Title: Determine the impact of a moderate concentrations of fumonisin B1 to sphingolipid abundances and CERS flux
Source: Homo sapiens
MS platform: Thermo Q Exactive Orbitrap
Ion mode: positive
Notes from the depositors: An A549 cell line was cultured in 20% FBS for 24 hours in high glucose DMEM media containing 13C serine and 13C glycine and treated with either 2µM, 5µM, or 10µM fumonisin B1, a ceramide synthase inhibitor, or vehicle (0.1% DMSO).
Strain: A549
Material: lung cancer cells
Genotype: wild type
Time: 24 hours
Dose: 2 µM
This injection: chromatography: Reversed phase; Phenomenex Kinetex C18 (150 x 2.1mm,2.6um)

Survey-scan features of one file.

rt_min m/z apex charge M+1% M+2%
13.29 660.559 8.5e6 1 40 9
13.30 655.604 1.9e7 1 44 11
13.30 620.567 6.2e6 1 44 9
13.31 828.694 1.8e7 1 54 97
13.31 638.576 1.0e7 1 34 8
13.31 648.630 3.3e6 1 56 93
13.32 810.683 1.1e7 1 63 98
13.32 850.674 6.9e6 1 57 93
13.32 948.803 6.4e6 - - -
13.34 827.701 4.5e6 - - -
13.34 832.242 1.1e7 1 75 59
13.35 949.806 4.2e6 - - -
13.35 603.535 3.4e6 - - -
13.39 892.681 2.7e6 1 61 -
13.42 868.680 4.8e6 - - -
13.44 843.809 3.8e6 - - -
13.45 869.684 2.6e6 1 28 7
13.46 846.758 3.2e6 1 52 -
13.46 758.607 3.1e6 1 47 14
13.48 369.352 4.6e6 1 31 -
13.48 593.599 1.1e7 1 40 8
13.50 841.803 2.5e7 1 55 -
13.50 568.536 2.1e6 1 38 8
13.52 814.706 5.9e6 - - -
13.53 812.699 4.6e6 1 58 -
13.53 836.687 3.6e6 - - -
13.53 796.695 2.9e6 1 43 10
13.53 834.681 2.6e6 1 64 -
13.54 631.604 2.3e7 1 41 8
13.54 332.321 4.6e6 1 21 -
13.54 596.567 2.4e7 1 41 8
13.54 636.559 1.3e7 1 40 8
13.54 344.321 4.3e6 1 22 -
13.56 681.619 1.0e7 1 46 11
13.56 664.593 4.9e6 1 46 10
13.56 686.575 4.8e6 1 44 12
13.57 874.787 4.3e6 1 59 19
13.57 508.546 3.8e6 1 35 7
13.58 894.695 2.2e6 1 58 18
13.60 802.670 3.7e6 1 47 14
13.62 815.701 1.0e8 1 62 110
13.62 837.683 1.7e7 1 64 -
13.63 839.689 2.0e7 1 43 10
13.66 785.740 2.3e7 1 56 14
13.66 790.695 2.9e6 1 53 14
13.68 540.504 2.7e6 1 36 7
13.69 841.716 8.6e6 1 61 107
13.72 637.663 4.2e7 1 45 10
13.72 655.673 2.8e7 1 44 9
13.72 677.655 1.3e7 1 45 10
13.73 636.657 2.9e6 - - -
13.75 632.626 7.0e6 1 39 8
13.75 650.636 4.6e6 1 39 8
13.75 630.619 4.6e6 1 64 -
13.75 648.629 2.9e6 1 65 -
13.75 672.618 2.4e6 1 44 10
13.78 614.572 5.6e6 1 43 9
13.79 579.535 8.1e6 1 40 7
13.79 619.528 4.1e6 1 36 8
13.81 844.680 7.2e6 1 55 12
13.91 906.261 6.0e6 1 86 76
13.93 870.696 1.1e7 1 54 16
13.95 640.588 4.7e6 1 42 9
13.95 605.551 4.7e6 1 43 8
13.95 645.544 3.3e6 1 39 9
13.96 924.803 7.4e6 1 65 21
13.96 819.724 4.1e6 1 44 11
14.02 650.637 5.6e6 1 40 5
14.02 648.630 3.2e6 1 64 -
14.02 668.647 2.4e6 1 43 7
14.03 690.629 2.3e6 1 34 8
14.06 831.724 2.9e6 1 44 12
14.06 829.717 2.3e6 1 60 -
14.07 896.712 2.6e6 1 52 16
14.16 920.712 2.5e6 1 58 19
14.16 675.679 2.4e6 1 47 -
14.16 376.396 3.6e6 1 30 -
14.26 668.635 6.3e6 - - -
14.26 370.355 2.6e6 1 14 -
14.27 674.594 2.3e6 1 26 5
14.30 369.352 9.0e6 - - -
14.30 673.590 4.8e6 - - -
14.30 669.638 3.2e6 1 25 4
14.41 536.577 2.9e6 1 38 7
14.50 634.641 1.7e7 1 39 9
14.50 672.627 4.0e6 1 59 -
14.50 652.652 1.1e7 1 44 9
14.50 632.634 9.3e6 1 65 -
14.50 674.633 7.4e6 1 43 8
14.50 650.645 5.6e6 1 68 -
14.50 845.739 3.0e6 1 44 13
14.51 843.732 2.4e6 1 61 -
14.52 1390.977 2.6e6 1 89 41
14.53 980.279 3.6e6 1 94 81
14.57 846.696 2.2e6 - - -
14.64 565.604 5.2e6 1 39 7
14.70 867.818 1.7e7 1 59 18
14.71 872.711 6.1e6 1 53 16
14.71 872.773 2.5e6 1 59 -
14.74 1416.992 3.7e6 1 82 40
14.79 647.459 5.8e6 1 44 10
14.82 898.727 6.0e6 1 53 17
14.92 880.719 4.5e6 1 66 20
14.96 824.771 6.5e6 1 57 15
14.98 1443.008 2.3e6 1 88 41
15.06 794.724 2.5e6 1 52 14
15.11 868.740 3.0e6 - - -
15.24 893.834 1.6e7 1 59 18
15.28 1424.967 3.1e6 1 45 -
15.28 1054.298 2.3e6 1 97 92
15.30 1419.009 7.5e6 1 85 39
15.31 1423.964 3.6e6 - - -
15.51 950.818 4.6e6 1 68 24
15.52 1449.979 3.8e6 1 87 -
15.52 906.849 2.6e6 1 61 21
15.54 1445.024 8.1e6 1 88 41
15.54 1427.998 2.0e6 1 81 -
15.59 968.771 2.9e6 1 63 -
15.59 820.740 2.6e6 1 56 18
15.60 894.756 7.7e6 1 64 20
15.60 874.727 2.5e6 1 54 18
15.80 850.787 1.9e7 1 60 18
15.80 855.742 2.8e6 - - -
15.80 1472.043 2.6e6 1 53 18
15.81 900.743 3.9e6 1 58 18
15.83 1471.040 3.1e6 - - -
15.86 924.803 4.8e6 1 67 -
16.00 1421.025 3.0e6 1 92 40
16.13 994.787 2.7e6 1 66 -
16.17 920.771 4.8e6 1 64 20
16.21 369.352 6.0e6 1 29 -
16.22 714.619 1.1e7 1 58 14
16.23 719.574 3.5e6 1 51 15
16.23 1452.998 2.7e6 - - -
16.24 1447.040 6.5e6 1 89 43
16.27 1451.995 3.2e6 - - -
16.35 540.504 2.9e6 1 36 6
16.37 813.771 3.0e7 1 55 15
16.37 818.726 4.3e6 1 58 -
16.37 976.834 2.1e6 1 73 -
16.43 920.853 6.1e6 - - -
16.48 919.850 9.7e6 - - -
16.49 846.755 2.1e6 - - -
16.54 1473.055 3.5e6 1 89 40
16.61 970.787 3.3e6 1 71 26
16.62 647.647 2.2e6 1 45 11
16.62 376.396 3.8e6 1 30 -
16.62 896.771 3.6e6 1 58 18
16.70 876.803 1.9e7 1 61 18
16.70 950.818 6.2e6 1 65 21
16.70 926.818 3.7e6 1 62 21
16.70 881.758 2.9e6 1 58 -
16.76 645.559 2.1e6 1 47 10
16.76 640.603 2.1e6 1 45 11
16.79 369.352 5.1e6 1 29 4
16.88 1423.040 2.8e6 1 87 41
16.92 690.619 3.1e6 1 49 12
17.37 796.740 3.3e6 1 56 -
17.48 902.819 3.8e6 1 62 -
17.62 731.693 6.5e6 1 48 12
